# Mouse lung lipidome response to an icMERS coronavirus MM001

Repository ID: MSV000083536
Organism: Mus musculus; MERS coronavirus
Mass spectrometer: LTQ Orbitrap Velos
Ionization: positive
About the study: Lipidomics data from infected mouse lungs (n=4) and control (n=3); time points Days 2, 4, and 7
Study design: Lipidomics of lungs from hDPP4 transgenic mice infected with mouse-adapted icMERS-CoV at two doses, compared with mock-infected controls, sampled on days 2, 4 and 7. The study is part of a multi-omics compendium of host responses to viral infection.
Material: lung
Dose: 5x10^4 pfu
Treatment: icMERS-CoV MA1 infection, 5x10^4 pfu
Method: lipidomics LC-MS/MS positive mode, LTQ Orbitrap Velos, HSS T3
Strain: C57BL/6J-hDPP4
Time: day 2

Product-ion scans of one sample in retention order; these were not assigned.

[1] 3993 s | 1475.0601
1457.3499,34.9|1456.3500,14.1|1416.2133,13.8|1217.5985,8.8|1090.8113,10.4|925.7200,10.8|900.8046,8.3|899.6896,9.3
898.7192,53.0|897.6702,49.5|881.6698,8.6|880.6931,17.5|879.7018,25.1|876.6984,66.6|875.6456,82.2|874.5710,100.0
873.6412,70.3|872.6476,12.5|871.7438,10.0|866.0551,8.1|864.7494,12.7|856.6836,20.3|855.5936,34.6|602.8168,15.0
601.6307,25.8|600.5692,11.2|599.6987,21.6|577.7430,8.0

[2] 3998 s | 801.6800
784.7441,5.5|783.8978,55.3|660.7689,4.9|521.6178,5.5|184.0813,100.0

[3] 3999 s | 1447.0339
1429.6772,100.0|1428.6561,30.0|1413.1656,23.6|1386.2996,17.0|1220.1459,43.5|1207.1200,23.9|1190.2150,22.0|1139.1716,24.3
1039.2177,27.1|1019.1787,17.5|995.1831,18.1|911.6542,21.0|894.5596,28.3|879.5226,27.0|874.9513,25.3|873.6790,51.1
872.5897,17.2|870.6136,29.9|841.9427,18.9|841.2936,22.2|824.8749,37.8|792.6299,16.5|781.8564,21.0|779.9474,58.8
633.6726,20.6|619.0976,17.4|575.3287,29.5|506.2883,26.3

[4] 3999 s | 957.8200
940.9581,100.0|940.1250,65.2|939.2709,25.2|925.9957,5.1|922.8751,98.2|922.0469,12.1|904.9038,16.5|899.8080,6.2
897.9510,7.4|896.9624,6.4|844.8391,5.9|826.8784,5.6|684.6837,18.8|683.6558,9.5|673.5980,5.5|660.6115,8.7
658.6083,36.0|657.6388,23.8|656.5736,9.2|655.5789,9.4|606.7313,9.7|604.6969,19.5|603.5789,11.0|602.5821,11.6
601.5063,9.4|580.6470,6.8|578.6036,14.5|577.5814,17.6

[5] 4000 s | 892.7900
833.6033,5.6|709.6079,21.2|687.6277,9.2|637.4801,6.4|611.4668,4.5|319.2247,4.5|184.0732,100.0|146.9817,20.8

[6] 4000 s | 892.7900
875.9207,12.7|874.9095,17.9|857.8862,22.5|847.9431,4.2|834.8379,6.4|833.7600,100.0|761.8820,5.7|709.8312,17.3
707.7332,6.7|637.5896,14.7|619.7484,10.5|618.7551,4.5|611.6656,11.0|593.7114,6.9|591.6881,5.3|590.7265,4.5
575.7289,6.5|563.5848,9.4|537.6074,4.7|184.0596,5.1

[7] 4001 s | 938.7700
922.0135,100.0|921.0043,37.6|920.0458,10.1|903.8749,63.3|885.9727,12.8|879.8573,8.1|878.7974,15.9|665.7270,6.7
655.7303,5.6|654.6708,8.3|641.6366,18.1|640.6047,7.6|639.5724,11.7|637.6589,23.4|636.6987,22.5|635.7428,7.5
625.6644,10.7|623.6998,32.2|622.6901,18.9|621.6875,8.9|619.6759,23.5|618.6698,12.2|617.6416,13.9|615.5999,8.0
605.6464,6.5|604.7312,6.1|593.6941,9.5|577.7148,6.0

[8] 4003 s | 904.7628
888.9191,73.8|888.1305,23.4|870.9369,100.0|870.2675,13.2|774.8123,11.1|649.6697,4.9|634.6050,5.8|632.6683,45.3
631.6451,22.6|623.7007,5.0|621.6301,5.4|614.6935,8.9|606.6326,28.4|605.6069,13.2|604.6187,8.8|603.6475,7.3
578.6764,35.9|577.6785,21.9

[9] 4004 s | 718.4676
701.7166,9.9|700.8380,20.2|699.8398,16.8|671.8264,4.4|603.6707,10.8|577.6583,51.8|551.6124,42.8|434.2731,100.0
267.2344,54.4|211.1699,4.8|184.0643,38.3

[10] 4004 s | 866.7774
849.8595,7.8|848.9221,11.4|831.9534,4.7|807.7617,100.0|806.8182,5.1|735.7349,6.2|725.8179,9.2|683.7581,12.4
681.7156,6.5|611.5895,5.4|593.6189,10.8|592.5958,5.0|184.0694,11.4

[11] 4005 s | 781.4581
764.5944,33.4|763.7535,77.2|762.8370,32.8|725.7292,26.2|724.8131,5.0|723.7700,5.7|722.6545,37.7|721.5360,40.7
657.7599,16.9|656.7043,28.7|640.6752,31.5|639.6704,4.7|600.7300,7.3|597.7039,5.5|524.5453,7.6|479.4760,6.0
421.4351,22.2|420.4330,37.1|407.4166,100.0|393.3057,67.4|392.3256,87.0|390.3389,30.2|389.3711,72.2|364.3704,6.2
361.3146,10.7|340.0054,14.3|264.3331,5.2|184.0386,10.3

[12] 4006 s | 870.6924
853.0242,6.7|685.8047,9.7|614.6608,4.7|608.6451,4.8|184.0597,100.0

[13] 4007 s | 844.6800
826.9198,11.2|703.8199,13.1|659.7573,10.5|184.9841,5.4|184.0863,100.0

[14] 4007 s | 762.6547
745.7123,100.0|727.7218,17.6|629.6553,20.9|601.6194,48.6|575.6058,48.4|573.5855,20.7|547.5309,9.6|545.6240,5.6
517.4918,7.6|491.4952,11.6|489.4690,57.0|467.4735,12.4|465.4844,59.1|463.4509,38.6|435.4350,9.8|184.0244,54.1

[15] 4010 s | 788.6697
772.7802,100.0|771.8621,10.6|754.7299,7.8|602.6326,4.9|600.6019,33.4|599.6184,10.8|574.6620,5.4|518.5083,4.1
494.5111,4.1|492.5029,30.5|491.4934,19.3|490.5248,4.9|184.0463,26.6

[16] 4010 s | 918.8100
902.0239,86.5|901.0483,93.8|900.2396,15.8|883.9244,91.6|883.1177,14.4|873.8895,100.0|872.9048,26.4|860.9438,17.6
859.7930,81.3|858.9482,19.2|855.9513,21.8|733.8120,32.3|663.7675,12.5|639.7360,33.7|637.6255,77.8|636.6911,12.9
621.6000,13.3|619.6499,72.8|618.6812,36.8|617.6924,36.9|605.6715,22.2|604.8427,13.6|601.7413,24.6|591.6812,35.3
589.5859,13.3|577.6743,15.0|563.7430,20.4|551.7476,14.1

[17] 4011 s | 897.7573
882.0310,5.6|881.0049,13.9|713.8705,13.1|616.6735,100.0|615.6772,46.5|604.7194,12.5|603.6786,5.5

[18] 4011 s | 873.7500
873.7437,9.5|186.0776,16.9|185.0769,26.0|184.0733,100.0

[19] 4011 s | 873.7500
856.9102,5.1|855.9539,21.7|688.7543,48.5|687.6945,4.2|619.7416,4.4|618.7180,4.0|617.6158,100.0|616.6210,66.7
615.6353,17.0|591.5850,66.9|590.5906,58.7|589.6086,28.1|579.6522,46.9|578.6278,39.3|577.6586,15.0|184.0401,10.2

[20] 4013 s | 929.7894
913.0135,60.4|912.0607,100.0|911.1406,38.2|894.9629,57.3|894.0085,11.4|893.1139,8.0|885.0382,11.4|876.9438,14.0
871.9612,47.4|870.9625,14.2|869.9907,8.7|869.1017,13.8|842.0978,9.2|798.7799,8.9|689.6738,8.5|656.5952,23.5
655.8098,11.4|645.7249,11.0|632.7019,18.2|630.6186,13.1|629.6459,8.6|615.5100,8.4|605.7283,13.1|602.8081,9.9
578.8171,26.6|577.7688,14.9|552.6959,21.4|551.6769,11.7

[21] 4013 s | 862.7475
845.8492,100.0|845.0768,28.6|827.8490,99.4|803.7727,4.3|677.7462,8.2|617.6425,31.9|603.6002,4.7|599.6031,4.5
591.5955,42.6|589.5682,76.2|577.6669,6.1|575.6256,38.2|573.5325,4.6|571.5986,13.0|565.5851,18.9|563.5287,33.9
549.6101,35.8|547.5947,11.6|545.5912,4.9|475.5057,5.1

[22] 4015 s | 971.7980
955.0592,28.3|954.0261,100.0|953.0327,26.0|941.1227,5.5|940.0784,5.7|939.3135,8.2|936.9786,16.3|936.2192,11.5
922.8765,5.9|918.8761,7.4|914.1731,10.6|911.9802,24.5|911.0465,11.0|909.0415,19.1|896.0469,8.2|873.1018,7.3
822.8474,5.3|798.9113,5.5|715.6650,8.6|690.8002,6.6|689.6973,13.3|672.6923,7.3|667.9694,7.0|655.8130,5.3
630.0284,6.0|604.7097,5.5|603.6915,10.3|577.5537,7.9

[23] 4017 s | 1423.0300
1405.2786,100.0|1404.4459,44.8|1391.3507,49.7|1390.3191,21.7|1387.3842,44.5|1363.9683,20.0|1334.9055,24.6|1309.3324,19.6
1305.9341,19.6|1197.7544,30.3|1185.0055,28.4|1165.7426,19.6|1107.1312,17.0|1073.1443,19.6|847.5223,26.3|846.6621,16.8
840.1198,19.5|828.7012,21.5|818.8132,27.2|817.8510,26.6|815.8191,18.0|813.6373,17.4|812.3453,56.0|809.8873,21.1
796.7424,33.4|795.9352,24.0|772.8429,17.3|769.8099,20.0

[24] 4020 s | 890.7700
873.8813,82.2|872.9675,21.7|855.8412,38.5|845.9094,18.7|790.9956,7.9|619.6732,26.0|618.8438,6.0|617.6670,95.3
603.6747,31.2|601.8047,6.1|595.5459,10.8|593.7097,27.6|592.6898,4.4|591.6500,100.0|590.6423,8.2|589.6442,20.0
577.6558,24.8|576.6254,4.5|575.6297,62.8|563.6803,6.4

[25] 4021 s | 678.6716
661.7012,30.7|660.7893,100.0|591.5826,4.7

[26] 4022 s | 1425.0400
1416.7576,8.8|1408.4458,8.7|1407.3929,100.0|1406.4606,15.2|1393.3373,15.6|1389.4154,10.5|1366.0669,12.8|1364.5842,11.2
1190.2087,11.4|1185.0360,13.3|1168.2047,8.9|1155.1166,8.6|1129.2074,9.3|1055.8906,9.4|851.9163,11.4|850.8082,25.4
849.7783,9.3|840.7251,12.9|832.7776,9.0|826.7736,9.9|822.8180,16.8|820.5530,26.7|816.9908,11.4|800.9906,10.6
798.7042,26.9|772.7035,11.7|648.5179,9.6|576.6028,23.8

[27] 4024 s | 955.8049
939.8901,10.8|938.8286,52.8|938.0477,100.0|936.9044,24.6|924.0233,12.8|921.7045,8.3|920.9695,38.5|920.1407,9.7
910.2837,18.2|897.9901,28.0|897.0903,12.1|895.8766,46.5|878.0381,14.4|867.9496,9.2|840.0326,7.2|770.9650,9.4
699.3320,6.4|657.6393,16.3|655.8517,12.2|654.1379,6.7|615.6537,18.0|614.7456,10.0|607.6306,7.7|606.7704,8.6
604.7181,15.5|602.5474,14.6|578.6810,28.8|577.7109,28.4

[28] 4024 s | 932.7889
915.8876,95.7|915.2518,13.6|898.4993,4.9|897.8538,100.0|801.7949,5.0|633.5911,42.9|631.5994,43.0|615.5732,7.6
613.6093,6.1|605.6583,24.6|603.6486,4.0|579.6328,11.0

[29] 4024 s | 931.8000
914.9369,70.6|914.0159,32.5|912.9492,4.2|897.8286,5.1|896.9205,100.0|895.9912,11.9|874.0146,7.0|873.0524,14.6
871.9059,5.6|800.8440,4.5|658.7233,6.8|647.6318,6.1|634.7869,4.6|633.7609,14.6|632.6731,32.5|631.5456,16.0
630.6363,17.0|629.6954,9.6|616.5609,5.9|614.7338,4.1|613.8706,6.0|604.7055,25.0|603.7886,15.4|578.7040,10.3
577.6429,4.4|573.8214,4.9

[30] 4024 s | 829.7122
812.7123,6.9|811.8099,31.7|688.7894,8.4|184.0377,100.0

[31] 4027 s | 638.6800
621.7210,19.9|620.8054,100.0|603.7147,4.7|269.3351,12.1

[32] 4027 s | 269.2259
252.2780,4.3|251.2367,38.1|233.2353,10.6|227.2263,29.6|213.1850,100.0|209.2680,6.2|199.1814,35.9|189.1740,37.3
187.1620,15.7|185.2250,16.2|177.1104,22.9|173.1508,24.8|171.1642,11.7|161.1056,17.4|159.1687,27.8|157.1122,10.3
149.1721,9.4|147.1513,13.7|145.0577,11.4|135.1441,9.7|127.1620,4.4|123.1598,11.8|121.0977,12.2|119.0903,17.7
109.1177,17.9|107.1379,11.9|95.1175,21.5

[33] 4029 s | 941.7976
925.9379,12.7|925.0331,20.9|924.1555,5.9|907.9502,6.8|897.8188,100.0|883.7932,6.9|882.8054,7.9|686.6862,5.5
645.6678,8.1|617.7101,4.9|615.6106,48.3|613.6492,4.0|603.6554,15.5|599.6224,5.2

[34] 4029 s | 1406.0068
1389.2902,54.2|1388.2750,100.0|1387.2703,51.3|1374.2894,21.4|1370.1217,32.0|1347.4408,23.2|1346.1368,71.8|1331.2225,14.3
1283.3260,22.7|1250.4351,13.9|1246.2184,15.5|1234.1301,20.0|1143.1178,16.8|1040.1304,14.3|942.9962,23.9|881.8795,14.4
874.0902,13.8|823.8032,32.8|822.8940,38.1|795.8671,14.7|794.6376,28.1|793.7124,15.2|783.8032,14.4|781.7922,25.9
779.7777,13.9|778.8636,45.8|754.7459,30.3|753.8064,15.8

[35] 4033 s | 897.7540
897.7490,24.7|615.4969,8.2|603.5341,5.1|277.2161,15.3|185.0768,12.0|184.0732,100.0|151.1119,4.4|95.0856,5.0

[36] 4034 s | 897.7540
879.9309,6.5|617.6299,9.2|615.6260,100.0|613.6301,18.8|603.6721,35.4

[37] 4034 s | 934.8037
917.8854,40.4|916.9114,35.1|900.8235,5.0|899.9030,100.0|883.9465,46.4|881.9171,25.3|635.7410,6.9|634.6622,4.9
633.7246,15.5|632.7052,6.5|617.6668,22.7|615.6427,32.7|607.7432,6.4|605.7214,31.1|603.7371,6.6|601.8107,4.4
599.6837,4.3|495.5156,4.8|493.5500,5.0

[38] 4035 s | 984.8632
605.5416,7.0|577.5139,8.7|184.0733,100.0|109.1014,6.8|95.0856,4.9

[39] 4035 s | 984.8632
967.9116,51.9|967.0542,82.3|966.2113,48.8|952.8583,13.1|949.8226,100.0|934.1268,9.5|931.8977,17.4|924.9083,9.4
897.8160,35.9|685.5508,20.4|667.6836,8.5|665.5444,13.8|657.7522,12.1|631.6688,36.3|615.5770,20.0|607.7245,19.9
606.6779,9.0|605.6956,25.6|603.5986,17.4|577.6636,15.3|505.2376,10.2|503.2708,9.9|431.1548,17.4|430.1722,8.1
429.2421,9.9|283.1037,11.4|282.1121,8.1|281.0367,10.7

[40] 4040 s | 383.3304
366.3456,22.1|365.3388,100.0|355.3857,6.9|347.4105,6.6|328.1345,5.3|327.1655,43.5|325.2662,5.8|323.1400,8.2
299.2949,4.8|287.3528,4.2|285.3310,4.5|257.2909,7.4|247.2516,24.5|243.2042,12.5|239.2186,4.6|229.2540,4.7
189.2368,5.8|163.1434,10.4|161.0642,6.7|157.1524,11.7|147.1219,5.6|137.1449,4.4

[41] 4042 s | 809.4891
792.6643,22.9|792.0513,12.3|791.0470,5.8|750.7670,13.7|435.4984,100.0|417.4949,47.0|340.0502,15.1

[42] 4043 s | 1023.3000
1005.9313,100.0|1005.0576,92.5|998.4517,10.0|989.8741,19.6|964.7338,14.7|963.9835,64.0|938.9722,15.4|910.6990,11.9
884.4374,14.0|843.9169,15.5|766.6471,12.7|742.5948,20.8|740.7302,22.7|715.9310,21.5|683.1239,12.9|664.7645,16.8
661.1768,14.5|625.8201,12.3|615.7562,28.4|586.5485,11.8|577.7616,15.1|551.8746,11.4|487.4848,43.5|450.4226,12.6
440.1989,10.6|437.1928,14.7|413.3744,13.9|367.1584,14.3

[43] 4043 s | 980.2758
429.0895,4.1|418.9955,9.5|415.0371,18.2|400.9842,15.5|359.0286,75.4|355.0699,39.7|344.9765,33.4|341.0182,53.6
326.9657,9.2|324.9862,8.9|299.0620,90.4|285.0099,52.8|283.0308,5.2|281.0514,72.2|266.9992,8.9|239.0948,37.8
225.0429,68.5|221.0842,77.7|209.0117,6.0|207.0318,5.4|167.0555,24.2|149.0450,100.0|147.0658,7.1

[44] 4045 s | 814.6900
798.5554,4.7|797.7979,100.0|796.8102,31.8|779.7510,9.7|673.8508,4.0|629.6638,6.5|603.6836,7.7|601.6418,31.8
599.6286,22.7|597.6904,5.6|575.6056,37.0|573.5990,27.5|571.6593,5.7|569.6251,6.5|547.5687,5.7|543.5497,9.1
521.6437,6.8|519.5535,11.0|517.5245,18.8|515.5441,7.3|420.3752,4.1|392.3238,10.7|185.0580,9.4|184.0857,70.4

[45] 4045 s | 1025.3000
1008.1532,38.5|1007.2391,94.0|992.8967,21.5|975.8821,13.5|974.8973,12.0|968.0299,12.6|964.9370,12.0|955.1898,12.2
923.9736,11.8|921.1448,15.8|912.9663,16.2|884.0066,20.4|857.0397,18.2|854.0497,11.7|834.5449,14.5|796.3479,15.4
744.7915,14.6|742.7209,20.0|612.8779,15.0|604.6212,19.9|603.6556,20.8|450.4348,20.0|447.2971,11.6|443.5104,12.3
442.3410,100.0|424.4614,15.9|414.4600,34.1|394.3008,14.9

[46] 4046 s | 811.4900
794.6434,34.9|794.0060,43.5|792.9686,16.6|752.6776,28.1|751.6827,20.7|670.8707,7.9|342.1237,8.9|341.0723,6.2
340.0898,13.3|185.0612,7.8|184.1293,100.0

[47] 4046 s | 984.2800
417.0359,31.6|415.0384,17.6|362.0280,17.6|361.0263,51.4|360.0287,31.6|359.0295,44.6|357.0686,47.7|356.0704,30.2
355.0698,54.0|343.0153,29.9|342.0167,22.9|341.0174,31.4|301.0589,48.5|300.0620,40.6|299.0613,67.5|283.0487,27.0
282.0518,27.0|281.0513,51.2|239.0949,31.4|227.0387,23.2|226.0427,16.8|225.0430,57.3|223.0809,26.6|222.0838,28.1
221.0840,75.4|167.0558,20.8|151.0413,26.3|149.0448,100.0

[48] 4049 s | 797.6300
779.8351,62.7|767.7992,9.8|766.7560,22.3|765.7450,55.7|754.6855,7.7|741.7791,15.7|738.8922,17.9|727.7948,9.1
715.6687,25.6|714.7958,12.4|701.6537,11.3|687.6715,9.1|656.7290,87.6|655.9058,7.0|647.6390,10.9|614.8162,8.2
613.7261,12.8|601.7476,16.6|600.6841,16.0|599.7612,21.2|587.7014,9.6|579.6444,7.2|545.7101,9.5|237.0059,8.4
199.0814,12.0|198.1023,44.0|197.1089,100.0|184.1043,18.6

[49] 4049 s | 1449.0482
1431.3096,100.0|1430.3794,61.8|1406.2583,21.9|1292.4220,23.3|1234.3457,24.6|1192.3187,22.8|1184.9471,26.8|913.0319,24.3
874.7231,31.8|873.7885,65.7|872.7742,25.0|866.9989,37.6|865.8799,24.6|860.0569,30.8|855.6827,22.5|854.6199,23.1
852.8785,24.2|850.7504,52.7|849.6510,31.8|847.6300,45.6|842.9070,24.9|827.2095,39.8|824.6991,22.4|822.9609,34.3
794.8806,27.3|732.6657,50.0|601.6094,34.9|448.6702,22.7

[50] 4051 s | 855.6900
838.7848,13.9|837.8921,100.0|826.8673,5.2|820.2134,8.2|812.3376,4.9|797.8201,61.2|796.7694,54.0|795.8761,25.6
784.3073,7.6|781.9340,4.9|768.7062,8.4|743.7145,6.7|714.7742,29.8|672.6615,7.2|613.7072,4.6|604.6479,5.3
599.7137,29.3|581.6033,4.5|575.4298,9.0|571.7089,9.2|563.7834,5.1|519.5278,5.6|478.4840,6.9|477.3699,4.9
451.5153,5.0|420.3647,4.7|349.3851,5.0|184.0748,48.9

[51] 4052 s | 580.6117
563.5871,100.0|562.5477,63.9|545.6505,8.0|520.7037,5.8|519.6869,8.4|284.3083,13.2|239.2361,11.4
